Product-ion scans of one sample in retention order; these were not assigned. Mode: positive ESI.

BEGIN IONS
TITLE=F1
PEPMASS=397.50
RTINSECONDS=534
305.1564 5
283.1746 2
177.1119 6
133.0857 26
103.0412 4
91.0593 3
89.0656 44
87.0499 5
60.0639 2
59.0605 100
END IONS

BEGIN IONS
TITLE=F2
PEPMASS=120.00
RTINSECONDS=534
118.0861 28
91.0593 29
79.0589 23
72.0443 49
67.0543 29
65.0386 16
60.0445 100
59.0731 37
58.0653 47
55.0545 26
END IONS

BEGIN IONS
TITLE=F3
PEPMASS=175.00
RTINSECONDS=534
155.1540 27
102.0935 45
95.0533 35
93.0740 24
83.0929 31
81.0771 20
73.0759 100
72.0443 79
67.0542 21
55.0545 34
END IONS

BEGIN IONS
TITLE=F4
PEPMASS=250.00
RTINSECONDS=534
244.0924 22
200.0662 15
182.0558 11
133.0857 20
113.0344 24
95.0533 12
91.0593 10
89.0656 62
69.9923 17
59.0605 100
END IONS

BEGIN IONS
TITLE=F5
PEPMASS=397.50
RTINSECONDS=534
305.1564 3
177.1119 5
133.0857 20
103.0412 6
91.0593 3
89.0657 32
87.0499 5
79.0589 2
60.0639 2
59.0606 100
END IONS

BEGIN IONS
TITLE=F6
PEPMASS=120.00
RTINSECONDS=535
118.0861 29
91.0593 30
79.0589 23
72.0443 54
67.0543 27
65.0386 15
60.0445 100
59.0731 34
58.0653 48
55.0545 27
END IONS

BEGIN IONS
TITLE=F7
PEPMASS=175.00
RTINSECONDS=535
155.1540 26
107.0866 23
102.0935 49
95.0533 37
93.0740 26
83.0929 31
81.0771 23
73.0759 100
72.0443 85
55.0545 39
END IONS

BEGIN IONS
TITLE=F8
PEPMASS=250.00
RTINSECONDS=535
244.0924 23
200.0662 17
182.0558 12
133.0857 13
113.0344 26
95.0533 12
91.0593 12
89.0656 44
69.9923 18
59.0605 100
END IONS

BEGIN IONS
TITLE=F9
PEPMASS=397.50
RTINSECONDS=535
305.1565 2
177.1119 5
133.0857 15
103.0412 7
91.0593 3
89.0656 22
87.0499 6
79.0589 2
60.0639 2
59.0605 100
END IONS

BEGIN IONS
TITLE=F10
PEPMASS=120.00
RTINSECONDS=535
118.0861 32
91.0593 30
79.0589 21
72.0443 60
67.0543 26
65.0387 16
60.0445 100
59.0731 40
58.0653 56
55.0545 29
END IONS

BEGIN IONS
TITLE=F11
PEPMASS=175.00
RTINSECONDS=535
155.1540 27
107.0866 22
102.0936 44
95.0533 39
93.0740 25
91.0593 21
83.0929 32
73.0759 100
72.0443 69
55.0545 36
END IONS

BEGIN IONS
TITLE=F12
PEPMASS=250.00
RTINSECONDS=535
244.0925 24
200.0663 15
182.0558 13
113.0344 26
100.1154 10
95.0533 14
91.0593 14
89.0657 30
69.9923 20
59.0605 100
END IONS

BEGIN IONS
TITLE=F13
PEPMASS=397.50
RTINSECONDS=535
177.1119 3
133.0858 10
103.0412 5
95.0534 2
91.0593 3
89.0657 14
87.0499 5
79.0589 2
60.0639 2
59.0606 100
END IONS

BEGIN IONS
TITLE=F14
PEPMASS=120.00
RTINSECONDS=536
118.0861 28
91.0593 32
79.0589 21
72.0443 66
67.0543 24
65.0386 16
60.0445 100
59.0731 38
58.0653 54
55.0545 26
END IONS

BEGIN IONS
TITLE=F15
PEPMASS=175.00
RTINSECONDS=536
155.1540 31
107.0866 24
102.0935 51
95.0533 47
93.0740 27
91.0593 26
83.0929 35
73.0759 100
72.0443 78
55.0544 37
END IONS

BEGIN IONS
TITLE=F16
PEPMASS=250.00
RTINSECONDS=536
244.0924 23
200.0662 14
182.0558 12
113.0344 24
100.1153 10
95.0533 13
91.0593 14
89.0656 19
69.9923 19
59.0605 100
END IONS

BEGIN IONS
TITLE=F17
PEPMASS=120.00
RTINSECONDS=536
118.0861 27
91.0593 33
79.0589 22
72.0443 72
67.0543 26
65.0386 18
60.0445 100
59.0731 35
58.0653 49
55.0545 27
END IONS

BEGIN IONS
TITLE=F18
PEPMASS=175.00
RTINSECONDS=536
155.1540 28
138.9926 24
102.0936 47
95.0533 37
93.0740 24
91.0593 23
83.0929 33
73.0760 100
72.0443 62
55.0545 38
END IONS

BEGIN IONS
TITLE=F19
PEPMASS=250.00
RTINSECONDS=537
244.0924 26
200.0662 17
182.0558 12
113.0344 28
100.1153 11
95.0533 13
91.0593 15
89.0657 13
69.9923 23
59.0605 100
END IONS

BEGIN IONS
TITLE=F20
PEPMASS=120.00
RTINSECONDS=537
118.0861 25
91.0593 33
79.0589 22
72.0443 77
67.0543 24
65.0386 17
60.0445 100
59.0731 37
58.0653 47
55.0545 28
END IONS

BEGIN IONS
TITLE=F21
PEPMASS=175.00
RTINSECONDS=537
155.1541 27
138.9926 27
102.0936 49
95.0533 39
93.0740 22
91.0593 25
83.0929 34
73.0759 100
72.0443 64
55.0545 35
END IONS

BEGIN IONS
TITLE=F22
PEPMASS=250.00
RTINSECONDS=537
244.0924 25
200.0663 16
182.0558 11
113.0344 25
100.1153 11
95.0533 13
91.0593 14
89.0657 11
69.9923 21
59.0605 100
END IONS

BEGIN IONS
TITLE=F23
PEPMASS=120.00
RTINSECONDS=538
118.0861 33
91.0593 42
79.0589 21
72.0443 81
67.0543 26
65.0386 20
60.0445 100
59.0731 42
58.0653 58
55.0545 26
END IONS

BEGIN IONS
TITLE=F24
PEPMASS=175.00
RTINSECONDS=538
155.1540 26
138.9926 24
102.0936 42
95.0533 34
93.0740 24
91.0593 23
83.0929 36
73.0760 100
72.0443 53
55.0545 38
END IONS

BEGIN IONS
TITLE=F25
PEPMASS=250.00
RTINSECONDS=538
244.0925 24
200.0663 16
182.0558 12
113.0344 26
100.1153 10
95.0533 12
91.0593 14
89.0657 10
69.9923 20
59.0606 100
END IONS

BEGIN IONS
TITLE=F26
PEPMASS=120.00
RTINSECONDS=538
118.0861 33
91.0593 46
79.0589 23
72.0443 93
67.0543 27
65.0387 23
60.0445 100
59.0731 38
58.0653 58
55.0545 28
END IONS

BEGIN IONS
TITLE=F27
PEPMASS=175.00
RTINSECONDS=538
155.1540 26
138.9926 29
102.0936 43
95.0533 34
93.0740 23
91.0593 23
83.0929 34
73.0759 100
72.0443 60
55.0545 38
END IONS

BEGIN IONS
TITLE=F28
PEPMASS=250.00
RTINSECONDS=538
244.0924 25
200.0663 17
182.0558 13
113.0344 27
100.1153 10
95.0533 11
91.0593 14
89.0657 10
69.9923 18
59.0605 100
END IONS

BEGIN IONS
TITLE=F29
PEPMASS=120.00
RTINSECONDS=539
118.0861 37
91.0593 49
79.0589 22
72.0443 93
67.0543 27
65.0386 22
60.0445 100
59.0731 43
58.0653 59
55.0545 28
END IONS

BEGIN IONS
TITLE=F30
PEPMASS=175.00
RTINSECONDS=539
155.1540 25
107.0866 26
102.0935 46
95.0533 35
91.0593 27
83.0929 37
73.0759 100
72.0443 63
63.9287 27
55.0545 42
END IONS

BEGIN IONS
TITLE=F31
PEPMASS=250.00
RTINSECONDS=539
244.0925 28
200.0662 19
182.0558 15
113.0344 30
95.0533 14
91.0593 17
89.0657 11
70.0287 11
69.9923 24
59.0605 100
END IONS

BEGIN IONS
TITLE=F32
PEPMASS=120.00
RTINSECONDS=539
118.0861 32
91.0593 48
79.0590 23
72.0443 98
67.0543 25
65.0387 23
60.0445 100
59.0731 41
58.0653 53
55.0545 25
END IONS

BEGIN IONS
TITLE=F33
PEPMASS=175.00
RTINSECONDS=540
155.1540 31
138.9925 37
102.0936 47
95.0533 35
91.0593 27
83.0929 40
73.0759 100
72.0443 63
63.9287 26
55.0545 41
END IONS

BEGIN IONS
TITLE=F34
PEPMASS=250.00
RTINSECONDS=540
244.0924 28
200.0662 19
182.0558 15
113.0344 33
95.0533 13
91.0593 16
89.0657 13
70.0287 11
69.9923 24
59.0605 100
END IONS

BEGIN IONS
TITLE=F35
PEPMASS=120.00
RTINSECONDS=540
118.0862 33
91.0593 49
79.0590 23
72.0444 89
67.0543 26
65.0387 25
60.0446 100
59.0732 42
58.0653 59
55.0545 27
END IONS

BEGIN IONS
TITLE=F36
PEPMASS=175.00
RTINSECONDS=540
138.9926 32
107.0867 26
102.0936 45
95.0534 34
91.0593 29
83.0930 38
73.0760 100
72.0444 66
63.9287 32
55.0545 41
END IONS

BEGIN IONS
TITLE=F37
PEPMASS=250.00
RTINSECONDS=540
244.0925 30
200.0663 18
182.0558 15
113.0344 31
95.0533 13
91.0593 18
89.0657 15
70.0287 12
69.9923 26
59.0606 100
END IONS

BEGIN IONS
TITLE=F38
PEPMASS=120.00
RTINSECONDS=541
118.0861 33
91.0593 48
79.0589 23
72.0443 86
67.0543 26
65.0386 24
60.0445 100
59.0731 43
58.0653 58
55.0545 26
END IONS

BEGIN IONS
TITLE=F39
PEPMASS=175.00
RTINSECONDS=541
138.9926 31
102.0936 46
95.0533 36
91.0593 33
83.0929 40
81.0771 29
73.0759 100
72.0443 61
63.9287 31
55.0545 43
END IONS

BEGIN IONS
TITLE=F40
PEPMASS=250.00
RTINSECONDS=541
244.0925 31
200.0663 22
182.0558 15
113.0344 32
95.0533 12
91.0593 19
89.0657 17
69.9923 26
65.0387 10
59.0606 100
END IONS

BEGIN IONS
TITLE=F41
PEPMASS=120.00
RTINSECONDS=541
118.0861 28
91.0593 43
79.0589 21
72.0443 78
67.0543 23
65.0387 22
60.0445 100
59.0731 36
58.0653 47
55.0545 24
END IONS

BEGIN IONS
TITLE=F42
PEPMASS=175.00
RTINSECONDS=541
138.9925 43
102.0935 56
95.0533 42
91.0593 41
83.0929 47
73.0759 100
72.0443 85
63.9287 40
62.9291 37
55.0545 55
END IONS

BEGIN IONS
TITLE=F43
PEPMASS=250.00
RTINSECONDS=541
244.0924 34
200.0663 23
182.0559 17
113.0344 33
95.0533 14
91.0593 18
89.0657 18
70.0287 11
69.9923 26
59.0605 100
END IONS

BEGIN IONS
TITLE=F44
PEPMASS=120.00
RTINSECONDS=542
118.0861 30
91.0593 47
79.0589 23
72.0443 79
67.0543 26
65.0386 22
60.0445 100
59.0731 41
58.0653 52
55.0545 26
END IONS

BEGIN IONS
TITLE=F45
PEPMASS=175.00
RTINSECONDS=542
138.9926 36
102.0936 44
95.0534 40
91.0593 41
83.0930 42
81.0772 35
73.0760 100
72.0443 73
63.9287 39
55.0545 49
END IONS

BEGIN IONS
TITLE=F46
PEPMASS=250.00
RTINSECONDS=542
244.0924 35
200.0662 24
182.0558 18
113.0344 36
95.0533 14
91.0593 20
89.0656 19
69.9923 28
65.0386 13
59.0605 100
END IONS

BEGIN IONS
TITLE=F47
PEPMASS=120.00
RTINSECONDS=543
118.0861 31
91.0593 45
79.0589 21
72.0443 72
67.0543 25
65.0386 22
60.0445 100
59.0731 40
58.0653 55
55.0545 25
END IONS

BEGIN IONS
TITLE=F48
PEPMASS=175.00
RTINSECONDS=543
138.9925 55
102.0935 44
95.0533 35
91.0593 41
83.0929 45
81.0771 35
73.0759 100
72.0443 67
63.9287 38
55.0545 50
END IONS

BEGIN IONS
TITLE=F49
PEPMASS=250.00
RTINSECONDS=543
244.0924 31
200.0662 22
182.0558 16
113.0344 33
95.0533 13
91.0593 19
89.0656 21
69.9923 27
65.0386 12
59.0605 100
END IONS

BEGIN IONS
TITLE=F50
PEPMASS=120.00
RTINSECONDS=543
118.0861 33
91.0593 43
79.0589 23
72.0443 59
67.0543 28
65.0386 21
60.0445 100
59.0731 43
58.0653 58
55.0545 28
END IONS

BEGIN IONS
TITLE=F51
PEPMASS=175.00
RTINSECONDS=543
102.0936 48
95.0533 43
91.0593 44
83.0929 47
81.0771 40
73.0759 100
72.0443 69
67.0543 38
63.9287 43
55.0545 50
END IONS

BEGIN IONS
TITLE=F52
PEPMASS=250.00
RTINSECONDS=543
244.0924 34
200.0663 22
182.0558 17
113.0344 35
95.0533 15
91.0593 19
89.0657 20
70.0287 12
69.9923 29
59.0605 100
END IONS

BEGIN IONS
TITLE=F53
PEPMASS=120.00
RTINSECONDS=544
118.0861 33
91.0593 39
79.0589 22
72.0443 58
67.0543 26
65.0386 20
60.0445 100
59.0731 42
58.0653 54
55.0545 27
END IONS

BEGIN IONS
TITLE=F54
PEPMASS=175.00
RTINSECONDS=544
138.9925 63
102.0935 45
95.0533 44
91.0593 46
83.0929 47
73.0759 100
72.0443 73
63.9286 46
62.9291 38
55.0544 52
END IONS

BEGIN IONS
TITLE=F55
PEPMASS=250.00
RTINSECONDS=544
244.0924 28
200.0662 19
182.0558 14
113.0344 31
95.0533 12
91.0593 17
89.0657 19
70.0287 11
69.9923 25
59.0605 100
END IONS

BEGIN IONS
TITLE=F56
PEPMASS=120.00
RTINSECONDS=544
118.0861 31
91.0592 38
79.0589 23
72.0443 57
67.0542 27
65.0386 19
60.0445 100
59.0731 41
58.0653 56
55.0544 26
END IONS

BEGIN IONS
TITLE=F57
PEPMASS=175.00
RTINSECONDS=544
138.9925 56
95.0533 51
93.0740 51
91.0593 55
83.0929 59
73.0759 100
72.0443 97
63.9287 50
62.9291 59
55.0545 62
END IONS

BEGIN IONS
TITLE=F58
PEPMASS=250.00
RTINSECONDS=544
244.0924 30
200.0662 20
182.0558 15
113.0343 32
95.0533 13
91.0593 17
89.0656 14
69.9923 28
65.0386 12
59.0605 100
END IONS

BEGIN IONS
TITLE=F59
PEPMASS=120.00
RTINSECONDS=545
118.0861 33
91.0593 36
79.0589 22
72.0443 50
67.0543 22
65.0386 20
60.0445 100
59.0731 40
58.0653 55
55.0545 27
END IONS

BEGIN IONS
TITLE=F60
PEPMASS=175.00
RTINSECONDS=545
107.0866 51
95.0534 57
93.0740 53
91.0593 61
83.0929 58
79.0589 53
73.0760 100
72.0443 91
63.9287 56
55.0545 61
END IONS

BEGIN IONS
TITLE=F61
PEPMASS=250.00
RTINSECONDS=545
244.0924 30
200.0662 20
182.0558 16
113.0344 32
95.0533 14
91.0593 19
89.0657 13
69.9923 30
65.0386 13
59.0606 100
END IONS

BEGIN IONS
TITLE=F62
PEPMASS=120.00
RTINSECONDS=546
118.0861 33
91.0593 35
79.0589 22
72.0443 44
67.0543 24
65.0386 16
60.0445 100
59.0731 42
58.0653 54
55.0545 25
END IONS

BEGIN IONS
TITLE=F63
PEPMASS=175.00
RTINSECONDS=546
95.0533 58
93.0740 60
91.0593 56
83.0929 58
81.0771 58
79.0589 54
73.0759 87
72.0443 100
63.9287 54
55.0545 65
END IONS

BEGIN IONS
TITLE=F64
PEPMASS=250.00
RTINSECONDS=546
244.0924 25
200.0662 17
182.0558 13
113.0344 28
95.0533 11
91.0593 15
89.0657 12
70.0287 10
69.9923 22
59.0605 100
END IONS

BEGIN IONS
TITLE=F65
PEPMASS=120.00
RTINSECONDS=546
118.0861 34
91.0593 36
79.0589 22
72.0443 38
67.0542 23
65.0386 17
60.0445 100
59.0731 41
58.0653 52
55.0545 27
END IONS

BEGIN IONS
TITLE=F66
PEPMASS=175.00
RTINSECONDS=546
138.9925 72
107.0865 59
95.0533 62
93.0740 71
91.0592 60
83.0929 61
81.0771 58
73.0759 90
72.0443 100
55.0544 65
END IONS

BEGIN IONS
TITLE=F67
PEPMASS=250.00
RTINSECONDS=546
244.0924 28
200.0662 19
182.0558 15
113.0343 29
95.0533 11
91.0593 16
89.0656 13
70.0287 10
69.9923 23
59.0605 100
END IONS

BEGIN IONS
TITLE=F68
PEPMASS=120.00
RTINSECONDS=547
118.0861 30
91.0593 31
79.0589 21
72.0443 32
67.0543 22
65.0386 16
60.0445 100
59.0731 40
58.0653 52
55.0545 26
END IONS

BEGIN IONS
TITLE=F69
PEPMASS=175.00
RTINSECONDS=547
138.9925 86
95.0533 60
93.0740 70
91.0593 63
83.0929 56
79.0589 53
73.0759 85
72.0443 100
62.9291 62
55.0545 65
END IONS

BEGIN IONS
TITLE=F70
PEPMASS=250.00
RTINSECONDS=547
244.0924 31
200.0662 20
182.0558 15
113.0344 32
95.0533 13
91.0593 16
89.0657 13
70.0287 10
69.9923 22
59.0605 100
END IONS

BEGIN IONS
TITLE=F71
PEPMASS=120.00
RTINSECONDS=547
118.0861 32
91.0593 34
79.0589 22
72.0443 28
67.0543 22
65.0386 17
60.0445 100
59.0731 42
58.0653 59
55.0545 29
END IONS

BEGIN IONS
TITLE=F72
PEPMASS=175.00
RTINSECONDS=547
138.9925 48
107.0866 49
95.0533 57
93.0740 66
91.0593 60
79.0589 54
73.0759 70
72.0443 100
63.9287 51
55.0545 54
END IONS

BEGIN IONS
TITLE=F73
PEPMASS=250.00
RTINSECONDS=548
244.0924 28
200.0663 18
182.0558 14
113.0344 29
95.0533 10
91.0593 15
89.0657 12
69.9923 22
65.0386 9
59.0605 100
END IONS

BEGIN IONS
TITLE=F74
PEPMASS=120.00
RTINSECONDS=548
118.0861 34
95.0533 15
91.0593 34
79.0589 22
72.0443 26
67.0543 24
60.0445 100
59.0731 45
58.0653 59
55.0545 28
END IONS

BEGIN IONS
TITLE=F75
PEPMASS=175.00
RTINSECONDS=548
107.0866 44
95.0533 49
93.0740 57
91.0593 48
83.0929 44
81.0772 48
73.0760 53
72.0443 100
63.9287 43
55.0545 49
END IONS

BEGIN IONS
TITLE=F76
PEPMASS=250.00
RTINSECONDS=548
244.0923 26
200.0662 17
182.0558 14
113.0343 27
95.0533 11
91.0593 16
89.0656 10
69.9923 24
65.0386 10
59.0605 100
END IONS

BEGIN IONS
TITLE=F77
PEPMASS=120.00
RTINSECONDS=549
118.0861 36
91.0593 36
79.0589 23
72.0443 23
67.0543 21
65.0386 16
60.0445 100
59.0731 43
58.0653 59
55.0545 27
END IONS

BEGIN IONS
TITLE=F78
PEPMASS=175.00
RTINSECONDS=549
138.9925 51
95.0533 50
93.0740 59
91.0593 51
83.0929 51
81.0771 59
79.0589 45
73.0759 56
72.0443 100
55.0545 47
END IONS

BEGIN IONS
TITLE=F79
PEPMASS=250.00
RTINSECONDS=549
244.0925 26
200.0663 17
182.0558 13
113.0344 27
95.0533 11
91.0593 16
70.0287 10
69.9923 22
65.0387 10
59.0606 100
END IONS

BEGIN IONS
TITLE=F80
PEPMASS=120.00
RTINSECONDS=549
118.0861 31
95.0533 16
91.0593 34
79.0589 22
72.0443 20
67.0543 22
60.0445 100
59.0731 38
58.0653 53
55.0545 26
END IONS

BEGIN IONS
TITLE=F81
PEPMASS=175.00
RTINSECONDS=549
107.0866 41
95.0533 46
93.0740 52
91.0593 49
83.0929 48
81.0771 59
79.0589 46
73.0759 44
72.0443 100
55.0545 48
END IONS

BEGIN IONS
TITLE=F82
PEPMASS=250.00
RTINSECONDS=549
244.0925 30
200.0662 21
182.0559 15
113.0344 30
95.0533 12
91.0593 17
79.0589 10
70.0287 10
69.9923 24
59.0605 100
END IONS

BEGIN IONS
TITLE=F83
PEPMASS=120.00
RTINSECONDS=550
118.0861 34
91.0593 35
79.0589 23
72.0443 17
67.0543 21
65.0386 17
60.0445 100
59.0731 44
58.0653 58
55.0545 28
END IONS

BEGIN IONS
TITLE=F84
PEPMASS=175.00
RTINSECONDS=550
138.9925 52
93.0740 50
91.0593 46
83.0929 66
81.0771 77
79.0589 48
73.0759 56
72.0443 100
62.9291 45
55.0545 64
END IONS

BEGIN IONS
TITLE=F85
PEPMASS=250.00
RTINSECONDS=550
244.0924 27
200.0662 19
182.0558 14
113.0344 31
95.0533 12
91.0593 17
70.0287 11
69.9923 23
65.0386 11
59.0605 100
END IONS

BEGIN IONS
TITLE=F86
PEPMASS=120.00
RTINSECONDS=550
118.0861 33
91.0593 34
79.0589 22
72.0443 16
67.0543 22
65.0386 16
60.0445 100
59.0731 44
58.0653 56
55.0545 24
END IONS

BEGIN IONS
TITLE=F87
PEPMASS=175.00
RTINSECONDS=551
95.0533 44
93.0740 44
91.0593 49
83.0929 66
81.0771 85
79.0589 47
73.0760 43
72.0443 100
63.9287 45
55.0545 60
END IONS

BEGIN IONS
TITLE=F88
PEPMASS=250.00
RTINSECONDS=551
244.0925 30
200.0663 19
182.0559 14
113.0344 30
95.0534 11
91.0593 19
70.0287 10
69.9924 24
65.0387 11
59.0606 100
END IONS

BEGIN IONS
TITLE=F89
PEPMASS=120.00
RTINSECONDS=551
118.0861 35
95.0533 17
91.0593 37
79.0589 24
67.0543 23
65.0386 18
60.0445 100
59.0731 42
58.0653 59
55.0545 25
END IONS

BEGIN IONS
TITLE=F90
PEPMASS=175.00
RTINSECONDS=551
138.9926 49
95.0534 49
93.0740 47
91.0593 55
83.0930 80
81.0772 100
79.0590 55
73.0760 51
72.0443 96
55.0545 73
END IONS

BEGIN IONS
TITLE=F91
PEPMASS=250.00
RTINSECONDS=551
244.0925 28
200.0663 19
182.0559 15
113.0344 30
95.0533 12
91.0593 17
89.0657 11
69.9923 24
65.0387 10
59.0606 100
END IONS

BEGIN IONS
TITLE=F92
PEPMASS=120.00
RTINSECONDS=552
118.0861 30
95.0534 16
91.0593 36
79.0589 21
67.0543 23
65.0387 17
60.0445 100
59.0731 42
58.0653 56
55.0545 25
END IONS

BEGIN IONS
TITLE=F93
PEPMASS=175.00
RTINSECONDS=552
138.9926 56
95.0533 47
93.0740 47
91.0593 55
83.0929 86
81.0772 100
79.0589 52
72.0443 88
63.9287 48
55.0545 69
END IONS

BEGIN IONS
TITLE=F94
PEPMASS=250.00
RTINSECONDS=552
244.0925 31
200.0663 21
182.0559 15
113.0344 33
95.0533 13
91.0593 19
87.0499 11
70.0287 12
69.9923 26
59.0606 100
END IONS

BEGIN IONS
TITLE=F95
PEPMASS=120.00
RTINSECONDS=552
118.0861 36
95.0534 18
91.0593 40
79.0589 26
67.0543 23
65.0387 18
60.0445 100
59.0731 44
58.0653 63
55.0545 27
END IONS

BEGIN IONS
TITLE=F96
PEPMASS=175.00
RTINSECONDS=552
138.1276 47
91.0593 48
83.0929 83
81.0772 100
79.0589 47
73.0760 46
72.0443 82
63.9287 46
62.9292 50
55.0545 72
END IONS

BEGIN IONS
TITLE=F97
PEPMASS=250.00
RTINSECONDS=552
244.0925 31
200.0663 20
182.0558 16
113.0344 34
95.0534 14
91.0593 18
87.0499 16
70.0287 11
69.9923 25
59.0606 100
END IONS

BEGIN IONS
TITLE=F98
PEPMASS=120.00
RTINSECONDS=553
118.0861 33
95.0533 15
91.0593 37
79.0589 22
67.0543 22
65.0387 18
60.0445 100
59.0731 43
58.0653 58
55.0545 26
END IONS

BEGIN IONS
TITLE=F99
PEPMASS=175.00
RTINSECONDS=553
138.9926 65
138.1276 55
91.0593 56
83.0929 96
81.0772 100
79.0589 49
73.0760 49
72.0443 69
62.9292 53
55.0545 85
END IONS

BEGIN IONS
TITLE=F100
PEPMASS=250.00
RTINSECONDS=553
244.0925 30
200.0663 19
182.0559 14
113.0344 31
95.0534 12
91.0593 18
87.0499 16
70.0287 10
69.9923 24
59.0606 100
END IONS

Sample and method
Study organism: Air samples (PM2.5)
Acquired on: Q Exactive HF-X
Sample: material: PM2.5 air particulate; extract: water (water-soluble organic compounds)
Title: MCOH LC-Orbitrap HRMS ESI+ WSOC Dataset
